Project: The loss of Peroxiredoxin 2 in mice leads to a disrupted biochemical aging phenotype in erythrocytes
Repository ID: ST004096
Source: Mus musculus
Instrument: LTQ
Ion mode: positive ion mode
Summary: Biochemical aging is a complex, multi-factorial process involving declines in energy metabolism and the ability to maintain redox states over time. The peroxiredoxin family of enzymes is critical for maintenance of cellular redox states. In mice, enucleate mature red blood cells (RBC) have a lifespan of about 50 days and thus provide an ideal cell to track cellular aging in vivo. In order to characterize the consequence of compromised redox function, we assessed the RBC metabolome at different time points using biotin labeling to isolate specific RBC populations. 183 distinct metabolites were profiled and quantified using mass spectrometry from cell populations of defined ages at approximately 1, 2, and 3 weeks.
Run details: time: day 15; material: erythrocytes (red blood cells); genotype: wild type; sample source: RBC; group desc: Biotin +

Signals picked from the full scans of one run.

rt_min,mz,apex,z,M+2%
0.65,175.0,4.7e5,1,8
0.65,236.1,1.6e5,1,27
0.65,104.1,8.6e5,1,-
0.65,198.1,9.5e4,-,-
0.66,185.1,1.5e5,-,-
0.66,134.1,8.9e4,-,-
0.66,133.1,8.6e4,-,-
0.66,147.1,2.6e6,1,2
0.66,216.1,9.8e4,-,-
0.66,120.2,9.1e4,-,-
0.67,226.1,4.4e5,-,-
0.67,210.1,3.6e5,-,-
0.67,277.1,1.3e5,-,-
0.67,397.0,1.2e5,1,-
0.67,131.0,7.7e4,-,-
0.68,285.9,1.3e6,1,4
0.68,258.1,1.0e6,1,2
0.68,285.1,2.8e5,-,-
0.68,268.0,8.5e4,1,-
0.68,205.1,8.5e5,1,-
0.68,357.0,4.4e5,1,7
0.68,339.1,2.0e5,1,7
0.68,356.1,1.9e5,-,-
0.68,152.1,1.8e5,-,-
0.68,204.2,1.4e5,-,-
0.68,472.7,1.0e5,1,7
0.68,338.2,8.2e4,-,-
0.69,170.1,5.5e5,-,-
0.69,202.0,2.3e5,-,-
0.69,374.8,1.5e5,1,-
0.70,118.1,5.9e5,1,-
0.70,176.2,1.9e5,1,-
0.70,201.2,8.1e4,-,-
0.73,132.1,5.2e5,-,-
0.75,374.2,8.5e4,1,9
0.76,116.1,2.9e5,-,-
0.79,230.1,5.6e5,1,6
0.79,457.1,2.2e5,1,-
0.79,459.1,9.9e4,1,11
0.84,335.0,8.7e4,-,-
